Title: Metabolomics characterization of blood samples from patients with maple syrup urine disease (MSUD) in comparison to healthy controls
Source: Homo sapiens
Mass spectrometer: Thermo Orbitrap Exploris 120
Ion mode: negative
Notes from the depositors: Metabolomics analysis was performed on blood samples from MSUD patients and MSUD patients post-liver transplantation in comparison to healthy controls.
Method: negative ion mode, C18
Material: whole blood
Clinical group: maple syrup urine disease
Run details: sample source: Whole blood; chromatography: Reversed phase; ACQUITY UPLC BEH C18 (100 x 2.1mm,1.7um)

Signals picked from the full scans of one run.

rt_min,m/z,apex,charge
2.03,115.9207,1.5e6,-
2.03,101.9338,1.2e6,-
2.03,131.9443,1.1e6,-
2.04,100.9336,1.0e7,-
2.04,130.9442,9.3e6,-
2.04,80.9168,8.7e5,-
2.05,271.2279,1.4e7,1
2.05,459.2026,2.5e6,1
2.05,315.2349,1.6e6,1
2.05,473.2182,8.4e6,1
2.05,115.9207,1.7e6,-
2.05,141.0169,1.6e6,-
2.06,174.9511,1.2e6,-
2.06,295.2279,9.4e5,1
2.07,100.9336,9.3e6,-
2.08,100.9336,8.5e6,-
2.08,145.9630,2.8e6,-
2.08,78.9189,8.2e5,-
2.08,297.1530,8.4e6,1
2.08,265.1479,3.4e6,1
2.08,269.2123,1.4e6,1
2.10,141.0169,1.7e6,-
2.10,104.0208,1.1e6,-
2.10,115.9207,1.4e6,-
2.10,131.9443,8.6e5,-
2.13,312.1721,4.4e6,1
2.13,313.1646,1.1e6,1
2.14,311.1686,2.5e7,-
2.14,309.1743,8.3e5,1
2.15,297.2436,1.9e6,1
2.16,299.2592,4.8e6,1
2.16,145.9630,2.9e6,-
2.16,78.9189,8.6e5,-
2.18,100.9336,6.5e6,-
2.18,145.9630,2.8e6,-
2.18,126.9647,9.2e5,-
2.19,325.1843,2.7e7,1
2.20,293.1794,1.3e6,1
2.20,80.9168,8.2e5,-
2.21,146.9660,1.1e6,-
2.22,674.1834,2.9e6,1
2.22,141.0169,2.0e6,-
2.22,234.9758,1.6e6,-
2.23,145.9630,2.9e6,-
2.24,301.2174,3.3e6,1
2.24,500.2785,1.3e6,1
2.25,339.1998,1.5e7,1
2.25,78.9189,8.2e5,-
2.25,271.2279,1.4e6,1
2.26,141.0169,2.2e6,-
2.27,808.5136,9.8e5,1
2.27,578.3465,1.9e6,1
2.27,80.9168,8.7e5,-
2.28,695.3120,7.2e6,1
2.28,277.2173,5.5e6,1
2.28,100.9336,4.5e6,-
2.28,698.2866,2.9e6,1
2.28,767.2423,2.5e6,1
2.28,681.2964,2.4e6,1
2.28,327.2331,4.4e6,1
2.28,115.9207,8.2e5,-
2.29,417.2106,1.0e6,-
2.30,868.6074,1.2e6,-
2.30,377.2729,9.2e5,-
2.31,100.9336,4.2e6,-
2.31,80.9168,8.8e5,-
2.32,100.9336,4.4e6,-
2.32,146.9660,8.2e5,-
2.33,227.2017,3.4e6,1
2.33,145.9630,2.8e6,-
2.33,78.9189,8.7e5,-
2.34,303.2329,6.1e7,1
2.34,409.2574,1.9e6,1
2.34,408.2611,1.0e6,1
2.35,80.9168,8.7e5,-
2.35,329.2487,3.5e6,1
2.36,253.2173,7.0e6,1
2.36,78.9189,8.4e5,-
2.37,281.2485,1.7e6,1
2.37,484.3645,1.0e6,1
2.37,145.9630,2.9e6,-
2.38,78.9189,8.0e5,-
2.38,279.2329,7.4e7,1
2.38,554.3463,1.9e7,1
2.38,540.3308,4.7e6,1
2.38,385.2575,1.2e6,1
2.39,158.9391,1.2e6,-
2.40,452.2784,3.1e6,1
2.40,145.9630,3.1e6,-
2.40,580.3622,1.8e6,1
2.40,89.0244,1.1e6,-
2.40,80.9168,8.4e5,-
2.40,391.2886,3.3e6,-
2.40,774.5445,8.5e5,1
2.41,478.2940,2.1e6,1
2.41,100.9336,4.0e6,-
2.42,145.9630,2.7e6,-
2.42,141.0169,2.6e6,-
2.43,305.2487,4.4e6,1
2.43,241.2173,1.4e6,1
